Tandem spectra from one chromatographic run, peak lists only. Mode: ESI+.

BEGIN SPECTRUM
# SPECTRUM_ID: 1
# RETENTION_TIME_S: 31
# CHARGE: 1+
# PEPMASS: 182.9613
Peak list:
> 113.9639,100
> 131.9742,27
> 142.0352,20
> 141.9583,18
> 159.9688,15
> 160.0452,7
> 90.9481,7
> 119.0191,5
> 142.0462,5
> 112.9670,5
END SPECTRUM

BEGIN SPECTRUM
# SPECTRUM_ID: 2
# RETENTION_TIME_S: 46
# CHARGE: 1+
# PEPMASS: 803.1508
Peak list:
> 423.0805,100
> 363.0592,20
> 381.0699,11
> 641.1030,10
> 483.1025,9
> 441.0906,8
> 581.0776,6
> 521.0564,5
> 279.0385,4
END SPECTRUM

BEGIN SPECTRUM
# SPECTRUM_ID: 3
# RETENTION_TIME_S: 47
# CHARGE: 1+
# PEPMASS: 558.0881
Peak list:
> 439.0531,100
> 379.0320,83
> 277.0001,56
> 186.9686,55
> 275.9930,46
> 397.0434,42
> 203.9711,32
> 216.9803,30
> 337.0203,30
> 396.0341,28
> 185.9614,22
> 233.9822,17
> 215.9719,17
> 289.0014,15
> 173.9610,13
> 234.9900,13
> 174.9696,13
> 307.0119,12
> 198.9694,10
> 499.0770,8
> 438.0475,7
> 287.9940,7
> 199.9765,6
> 197.9606,6
> 538.6660,6
> 492.7186,5
> 362.7492,4
> 227.9717,4
END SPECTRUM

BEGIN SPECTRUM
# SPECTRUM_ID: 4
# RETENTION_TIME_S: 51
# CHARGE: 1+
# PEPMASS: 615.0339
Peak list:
> 423.0074,100
> 205.0020,94
> 248.9915,88
> 404.9970,85
> 143.0014,73
> 161.0121,68
> 267.0016,59
> 223.0122,55
> 186.9913,44
> 124.9910,33
> 84.9603,26
> 317.0184,24
> 98.9758,18
> 318.9979,16
> 230.9808,14
> 361.0073,14
> 116.9862,14
> 255.0185,12
> 386.9887,12
> 337.0091,11
> 211.0273,11
> 162.9920,9
> 299.0078,8
> 134.9970,7
> 342.9981,7
> 177.0058,6
> 229.0391,6
> 273.0278,6
> 158.9959,6
> 145.0178,6
> 272.0101,6
> 268.7486,5
> 286.8550,4
END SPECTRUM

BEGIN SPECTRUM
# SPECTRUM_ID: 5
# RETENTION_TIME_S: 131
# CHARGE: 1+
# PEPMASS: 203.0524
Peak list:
> 203.0524,100
> 128.9509,12
> 161.9444,9
> 84.9602,9
> 95.0859,7
> 162.0071,6
> 147.1168,6
> 130.9662,6
> 109.1012,5
> 93.0699,5
> 133.1016,5
> 161.0950,4
> 117.9795,4
> 126.9559,4
> 105.0704,4
> 169.9301,4
> 81.0705,4
> 161.1322,3
> 132.8515,3
> 119.0856,3
> 83.0862,3
> 125.0958,3
END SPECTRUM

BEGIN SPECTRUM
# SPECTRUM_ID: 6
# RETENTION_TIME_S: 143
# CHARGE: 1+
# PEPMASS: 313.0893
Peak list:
> 313.0893,100
> 235.0576,92
> 281.0623,47
> 251.9667,26
> 295.0782,20
> 225.9877,19
> 248.9001,18
> 266.9125,10
> 263.0532,8
> 207.0624,8
> 220.9051,6
> 192.9110,6
> 250.9639,6
> 116.9857,5
> 223.9710,5
> 84.9604,5
> 161.0118,5
> 174.9015,5
> 224.9834,4
> 143.0019,4
> 158.9966,4
> 190.0468,4
END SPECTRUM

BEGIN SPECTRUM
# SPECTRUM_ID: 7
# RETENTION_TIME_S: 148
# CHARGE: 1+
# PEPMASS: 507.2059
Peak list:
> 507.2037,100
> 247.0576,22
> 265.0684,10
> 345.1533,6
> 104.9927,4
> 215.0310,2
> 265.0275,2
> 229.0466,1
> 317.0586,1
> 104.1436,1
END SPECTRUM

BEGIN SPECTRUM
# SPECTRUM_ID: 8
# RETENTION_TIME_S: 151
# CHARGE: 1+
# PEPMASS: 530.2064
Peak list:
> 201.1273,100
> 247.1330,68
> 229.1222,56
> 219.1376,16
> 217.1231,9
> 211.1125,8
> 484.1579,7
> 186.1037,6
> 350.1417,5
> 85.0291,5
> 231.1392,4
END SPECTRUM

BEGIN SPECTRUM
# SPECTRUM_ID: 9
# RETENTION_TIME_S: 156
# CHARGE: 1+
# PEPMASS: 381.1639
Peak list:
> 381.1653,100
> 248.0915,96
> 337.1407,10
> 208.0968,8
> 219.0628,6
END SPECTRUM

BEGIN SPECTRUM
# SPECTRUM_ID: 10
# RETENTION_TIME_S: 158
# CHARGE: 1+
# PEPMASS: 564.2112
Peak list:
> 245.1170,100
> 217.1223,34
> 227.1068,12
> 199.1118,6
> 263.1286,6
> 349.1102,5
> 407.1685,5
END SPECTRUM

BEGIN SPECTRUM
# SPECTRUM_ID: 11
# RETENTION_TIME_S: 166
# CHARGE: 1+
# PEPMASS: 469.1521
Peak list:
> 469.1518,100
> 405.1919,19
> 283.1199,10
> 315.1096,8
> 387.1807,3
> 451.1413,3
> 109.1014,1
> 327.1598,1
> 451.1939,1
> 363.0877,1
> 297.0992,1
END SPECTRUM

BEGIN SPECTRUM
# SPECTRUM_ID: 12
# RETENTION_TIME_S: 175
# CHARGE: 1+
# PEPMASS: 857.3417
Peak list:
> 453.2093,100
> 427.1209,55
> 429.1371,30
> 191.0700,8
> 451.1948,7
> 217.0475,5
END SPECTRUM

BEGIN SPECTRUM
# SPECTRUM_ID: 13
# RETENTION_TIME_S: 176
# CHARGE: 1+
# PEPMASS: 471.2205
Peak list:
> 471.2199,100
> 263.0523,24
> 435.1988,5
> 453.1365,4
> 163.0388,4
> 453.2083,4
> 277.1767,3
> 199.0211,2
> 85.0291,1
> 155.0314,1
> 181.0109,1
> 217.0316,1
END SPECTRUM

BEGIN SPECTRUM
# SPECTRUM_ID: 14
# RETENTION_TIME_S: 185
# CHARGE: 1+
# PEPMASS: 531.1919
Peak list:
> 231.1379,100
> 232.1456,93
> 213.1273,89
> 201.1274,21
> 185.1324,7
END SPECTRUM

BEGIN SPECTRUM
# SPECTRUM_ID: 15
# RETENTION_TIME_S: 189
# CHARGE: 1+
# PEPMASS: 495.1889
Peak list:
> 247.1327,100
> 229.1222,74
> 201.1273,44
> 449.1480,17
END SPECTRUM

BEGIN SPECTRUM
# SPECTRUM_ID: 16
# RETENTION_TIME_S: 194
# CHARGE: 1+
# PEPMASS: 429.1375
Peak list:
> 429.1406,100
> 163.0753,53
> 411.1260,47
> 241.0382,12
> 251.0888,10
> 255.0536,5
> 223.0271,5
> 119.0856,4
> 273.0651,4
> 285.0642,3
> 233.0785,3
> 199.0280,3
> 219.0171,3
END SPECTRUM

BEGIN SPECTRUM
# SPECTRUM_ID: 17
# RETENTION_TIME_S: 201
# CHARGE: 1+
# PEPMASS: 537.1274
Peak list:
> 265.0381,100
> 393.0641,82
> 235.0276,65
> 253.0381,59
> 293.0330,41
> 251.0224,35
> 247.0274,25
> 233.0120,19
> 411.0751,16
> 423.0750,14
> 311.0432,14
> 381.0644,12
> 283.0488,12
> 375.1228,11
> 205.0170,10
> 223.0272,9
> 229.1220,9
> 217.0167,9
> 269.0334,6
> 493.2025,5
> 391.0502,5
> 253.1190,5
> 288.0547,4
> 337.0750,4
END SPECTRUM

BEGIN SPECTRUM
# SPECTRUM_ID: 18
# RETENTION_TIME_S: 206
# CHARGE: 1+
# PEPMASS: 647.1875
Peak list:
> 515.1522,100
> 647.1911,93
> 253.1798,13
> 455.1943,8
> 437.1834,6
> 235.1691,6
> 217.1587,5
> 391.1416,5
> 601.2501,5
> 393.1584,5
END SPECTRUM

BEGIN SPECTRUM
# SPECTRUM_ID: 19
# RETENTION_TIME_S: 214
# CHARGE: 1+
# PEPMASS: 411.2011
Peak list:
> 97.0288,100
> 233.1534,69
> 215.1430,59
> 411.1985,59
> 159.1168,58
> 145.1011,55
> 119.0857,46
> 187.1479,45
> 173.1323,45
> 173.0960,39
> 131.0855,34
> 157.1009,33
> 121.1013,26
> 107.0858,26
> 193.0498,26
> 133.1011,25
> 85.0288,25
> 175.1115,24
> 105.0699,23
> 147.1166,21
> 189.1271,21
> 249.1490,21
> 161.0229,20
> 159.0808,19
> 95.0860,18
> 109.0649,18
> 231.1371,18
> 161.0960,17
> 93.0704,17
> 197.1330,17
> 231.0632,16
> 161.1325,16
> 81.0706,15
> 203.1424,15
> 171.1171,14
> 177.1264,13
END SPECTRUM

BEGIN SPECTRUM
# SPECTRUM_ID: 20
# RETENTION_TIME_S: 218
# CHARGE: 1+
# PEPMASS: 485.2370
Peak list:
> 219.1742,100
> 485.2355,90
> 201.1636,63
> 85.0289,50
> 159.1167,50
> 237.1847,49
> 127.0391,48
> 173.1324,47
> 161.1324,33
> 111.0807,26
> 145.1011,24
> 109.0287,24
> 105.0185,21
> 119.0856,20
> 97.0288,18
> 107.0858,18
> 95.0859,17
> 105.0702,17
> 159.0287,16
> 81.0341,14
> 145.0496,14
> 87.0082,12
> 231.0487,12
> 277.1768,11
> 175.1481,11
> 99.0444,10
> 131.0856,9
> 217.1585,9
> 133.1011,9
> 147.1169,9
> 435.1975,9
> 81.0705,9
> 179.1433,8
> 109.1014,8
> 177.0542,8
> 189.1642,8
END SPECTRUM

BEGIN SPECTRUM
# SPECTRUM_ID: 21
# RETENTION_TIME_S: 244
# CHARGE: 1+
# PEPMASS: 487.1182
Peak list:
> 281.0629,100
> 219.0262,60
> 487.1178,59
> 263.0522,53
> 249.0367,48
> 231.0263,39
> 280.0553,12
> 262.0443,9
> 203.1802,7
> 235.0578,6
> 85.0289,6
> 455.0886,6
> 127.0387,4
> 207.0644,4
> 229.0467,4
> 251.0512,4
END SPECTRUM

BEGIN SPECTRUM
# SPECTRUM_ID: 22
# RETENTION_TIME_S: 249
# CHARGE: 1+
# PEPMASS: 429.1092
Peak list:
> 191.0701,100
> 429.1142,34
> 207.0648,34
> 159.0439,33
> 383.1460,30
> 193.0494,29
> 205.0492,24
> 175.0389,23
> 411.1055,16
> 351.0851,16
> 335.0909,15
> 379.0748,15
> 203.0679,14
> 191.0341,14
> 411.1447,14
> 190.0623,13
> 261.0729,13
> 189.0546,13
> 147.0440,11
> 204.0756,11
> 319.0593,11
> 291.0651,10
> 397.0843,10
> 379.1231,10
> 220.1080,9
> 192.0390,9
> 323.0907,7
> 223.0591,7
> 231.0627,7
> 260.0654,7
> 165.0547,7
> 209.0439,6
> 347.0532,6
> 325.1072,6
> 263.0697,6
> 307.0976,6
END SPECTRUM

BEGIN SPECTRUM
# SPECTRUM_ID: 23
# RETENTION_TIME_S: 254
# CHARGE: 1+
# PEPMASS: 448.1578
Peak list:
> 207.0651,100
> 363.0861,88
> 335.0911,61
> 303.0646,40
> 381.0966,40
> 331.0597,38
> 193.0495,31
> 175.0390,29
> 275.0699,28
> 307.0958,25
> 395.1121,22
> 321.0754,18
> 353.1010,16
> 367.1192,13
> 349.0710,12
> 247.0751,10
> 293.0811,9
> 147.0441,9
> 279.1014,7
> 277.0856,6
> 337.1064,5
> 351.1228,5
> 305.0812,5
> 413.1230,5
> 219.0806,5
> 291.1019,5
> 249.0908,4
> 309.1123,4
> 177.0545,4
> 205.0494,4
> 323.1266,4
END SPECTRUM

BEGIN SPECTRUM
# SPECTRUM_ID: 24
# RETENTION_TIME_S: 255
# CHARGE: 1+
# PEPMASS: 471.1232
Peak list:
> 471.1255,100
> 263.0525,72
> 231.0626,26
> 439.0999,19
> 411.1048,17
> 453.1010,11
> 309.2035,10
> 199.0365,8
> 245.0214,7
> 421.0663,6
> 407.0705,5
> 177.0546,5
> 379.0792,3
> 163.0391,3
END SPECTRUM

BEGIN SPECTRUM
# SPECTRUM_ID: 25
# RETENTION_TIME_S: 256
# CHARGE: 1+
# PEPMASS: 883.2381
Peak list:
> 229.0469,100
> 455.1318,92
> 437.1202,91
> 405.0942,36
> 451.1010,34
> 231.0629,25
> 373.0683,22
> 198.0281,20
> 409.1251,20
> 423.1030,17
> 191.0704,16
> 377.0999,15
> 398.1320,14
> 197.0199,13
> 230.0532,11
> 199.0363,10
> 397.1280,9
> 245.0421,9
> 438.1236,9
> 202.0610,8
> 416.1425,8
> 247.0578,8
> 415.1390,7
> 246.0500,7
> 207.0656,7
> 456.1341,6
> 192.0739,6
> 407.1028,5
> 439.1284,5
END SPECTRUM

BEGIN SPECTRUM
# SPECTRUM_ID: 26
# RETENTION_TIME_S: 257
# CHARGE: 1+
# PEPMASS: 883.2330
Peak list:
> 229.0470,100
> 437.1204,94
> 455.1309,78
> 405.0949,35
> 451.0994,32
> 191.0703,28
> 409.1259,22
> 373.0685,21
> 231.0631,21
> 398.1328,19
> 397.1265,17
> 377.0990,15
> 423.1051,12
> 453.1152,12
> 198.0287,12
> 415.1396,11
> 197.0212,11
> 416.1404,11
> 457.1373,11
> 207.0654,9
> 192.0735,8
> 199.0359,8
> 230.0527,7
> 228.0393,7
> 438.1245,6
> 202.0601,6
> 247.0574,6
> 439.1264,5
> 177.0552,5
> 456.1390,5
> 245.0404,5
> 365.0981,4
> 159.0452,4
> 407.1034,4
> 189.0555,4
END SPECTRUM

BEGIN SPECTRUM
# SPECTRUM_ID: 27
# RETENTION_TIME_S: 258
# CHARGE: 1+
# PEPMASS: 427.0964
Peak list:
> 161.0597,100
> 221.0805,65
> 207.0287,54
> 221.0450,43
> 189.0182,32
> 161.0234,23
> 207.0647,21
> 189.0544,18
> 203.0679,16
> 133.0649,16
> 193.0494,15
> 377.0624,12
> 193.0858,9
> 105.0703,8
> 323.0914,8
> 175.0391,7
> 395.0721,6
> 351.0856,6
> 317.0454,6
> 205.0495,5
> 289.0495,5
> 335.0543,5
> 133.0288,4
END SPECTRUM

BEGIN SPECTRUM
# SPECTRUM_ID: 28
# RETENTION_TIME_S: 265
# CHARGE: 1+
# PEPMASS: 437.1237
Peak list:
> 229.0470,100
> 231.0628,96
> 437.1245,83
> 405.0956,43
> 230.0549,41
> 199.0368,36
> 419.1109,28
> 197.0207,18
> 198.0289,17
> 409.1271,15
> 373.0678,14
> 207.0653,11
> 377.0988,11
> 387.0855,8
> 208.0683,7
> 361.1060,7
> 202.0601,6
> 213.0530,6
> 119.0860,6
> 393.0917,6
> 203.1786,6
> 175.0388,5
> 306.1230,5
> 145.1007,4
END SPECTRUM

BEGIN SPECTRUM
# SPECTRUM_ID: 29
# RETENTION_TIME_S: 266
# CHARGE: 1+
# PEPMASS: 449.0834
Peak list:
> 243.0263,100
> 449.0838,14
> 364.0889,10
> 207.0655,8
> 332.0634,6
> 208.0685,6
> 405.0935,6
> 336.0950,5
> 243.0510,5
END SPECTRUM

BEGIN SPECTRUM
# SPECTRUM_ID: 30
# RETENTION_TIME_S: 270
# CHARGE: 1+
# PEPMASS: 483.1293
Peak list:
> 483.1292,100
> 451.0998,41
> 231.0264,38
> 439.1359,17
> 229.0473,10
> 395.1469,9
> 260.0652,8
> 407.1100,7
> 377.1349,6
> 433.0894,6
> 261.0720,6
> 246.0497,5
> 465.1165,5
> 389.0986,5
> 421.1272,4
> 245.0423,4
> 216.0763,3
> 217.1600,2
> 235.1705,2
> 201.0538,2
> 231.0640,2
> 419.0766,2
> 202.0612,2
> 219.1754,2
> 214.0256,2
> 259.0595,2
END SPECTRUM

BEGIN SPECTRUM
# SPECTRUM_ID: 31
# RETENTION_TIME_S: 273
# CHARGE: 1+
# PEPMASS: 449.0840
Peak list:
> 243.0263,100
> 207.0652,65
> 208.0686,60
> 405.0941,47
> 449.0840,39
> 193.0498,24
> 175.0390,20
> 176.0424,18
> 194.0529,16
> 147.0438,10
> 229.0471,6
> 364.0904,5
> 148.0477,5
> 165.0548,4
> 244.0348,4
END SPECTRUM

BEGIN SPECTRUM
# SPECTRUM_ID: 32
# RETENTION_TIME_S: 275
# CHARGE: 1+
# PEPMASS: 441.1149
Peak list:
> 203.0678,100
> 377.0655,22
> 409.0899,21
> 349.0709,18
> 235.0603,17
> 321.0746,17
> 207.0649,16
> 317.0456,14
> 289.0494,12
> 203.0348,10
> 175.0393,10
> 261.0552,10
> 193.0494,9
> 391.0810,9
> 345.0399,8
> 381.0925,6
> 175.0735,6
> 359.0587,5
> 133.0285,4
> 305.0793,4
> 277.0864,4
> 365.1037,4
END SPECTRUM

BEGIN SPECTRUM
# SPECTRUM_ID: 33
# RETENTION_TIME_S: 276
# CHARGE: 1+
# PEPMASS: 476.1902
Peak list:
> 207.0652,100
> 193.0495,26
> 175.0389,24
> 377.0648,8
> 147.0440,6
> 409.0915,5
> 349.0700,4
> 285.0389,4
> 165.0543,4
> 367.0811,4
> 399.1064,4
END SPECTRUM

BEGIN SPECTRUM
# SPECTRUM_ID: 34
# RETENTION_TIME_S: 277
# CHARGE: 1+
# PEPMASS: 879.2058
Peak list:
> 451.0996,100
> 202.0599,40
> 407.1100,27
> 246.0492,26
> 207.0651,15
> 419.0731,12
> 228.0395,6
> 214.0244,6
> 453.1152,5
> 375.0821,5
> 245.0423,5
END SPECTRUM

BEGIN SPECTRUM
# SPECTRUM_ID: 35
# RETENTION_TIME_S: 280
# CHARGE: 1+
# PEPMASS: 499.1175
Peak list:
> 245.0419,100
> 87.0924,31
> 499.1230,14
> 260.0660,13
> 439.1339,8
> 245.0664,7
> 229.0464,7
> 441.3725,6
> 253.0380,6
> 464.6974,5
> 226.9491,4
> 118.0704,4
END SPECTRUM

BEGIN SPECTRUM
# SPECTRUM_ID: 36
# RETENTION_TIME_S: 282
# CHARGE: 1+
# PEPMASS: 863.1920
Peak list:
> 245.0207,100
> 587.1426,54
> 229.0468,50
> 545.1314,36
> 563.1430,32
> 451.1430,22
> 267.0535,21
> 407.0875,20
> 391.1129,19
> 207.0647,15
> 401.0901,14
> 451.0844,12
> 419.1082,12
> 605.1566,10
> 443.1019,9
> 269.0346,9
> 629.1536,8
> 177.0551,7
> 775.2058,7
> 287.0448,6
> 208.0700,6
> 647.1644,5
> 309.0631,5
> 351.0766,5
> 817.2260,5
> 249.0449,5
> 193.0505,4
> 321.0630,4
> 191.0707,4
END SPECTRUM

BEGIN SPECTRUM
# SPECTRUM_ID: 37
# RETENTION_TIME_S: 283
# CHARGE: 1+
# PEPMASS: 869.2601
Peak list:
> 249.0731,100
> 231.0626,71
> 229.0470,68
> 457.1465,49
> 199.0365,22
> 391.1148,19
> 203.0677,9
> 247.0578,9
END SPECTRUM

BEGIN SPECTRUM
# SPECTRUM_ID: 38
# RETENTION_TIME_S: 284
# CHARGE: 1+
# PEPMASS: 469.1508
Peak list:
> 245.0783,100
> 229.0470,41
> 437.1207,35
> 451.1363,32
> 405.0940,22
> 217.0833,21
> 409.1264,14
> 198.0286,14
> 231.0628,13
> 469.1515,11
> 213.0518,10
> 373.0679,9
> 199.0363,8
> 197.0209,8
> 423.1414,8
> 377.0994,7
> 419.1109,7
> 395.1478,5
> 391.1168,4
END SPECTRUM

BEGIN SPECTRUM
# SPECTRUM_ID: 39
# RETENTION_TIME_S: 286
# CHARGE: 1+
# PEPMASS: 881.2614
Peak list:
> 229.0470,100
> 437.1204,58
> 469.1470,42
> 405.0941,21
> 231.0625,17
> 451.1362,15
> 373.0676,15
> 197.0208,11
> 391.1150,11
> 198.0288,9
> 377.0980,7
> 199.0365,6
> 419.1103,5
END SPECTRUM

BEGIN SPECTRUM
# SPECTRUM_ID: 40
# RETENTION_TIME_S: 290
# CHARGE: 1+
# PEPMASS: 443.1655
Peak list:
> 235.0939,100
> 205.0497,20
> 231.0627,15
> 443.1709,9
END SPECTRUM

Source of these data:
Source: Stachytarpheta cayennensis
Instrument: Q Exactive
Extract: methanol-water (4:1)
Method: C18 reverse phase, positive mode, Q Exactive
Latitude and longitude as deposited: 21.63 N, 158.04 W
Material: plant
Project: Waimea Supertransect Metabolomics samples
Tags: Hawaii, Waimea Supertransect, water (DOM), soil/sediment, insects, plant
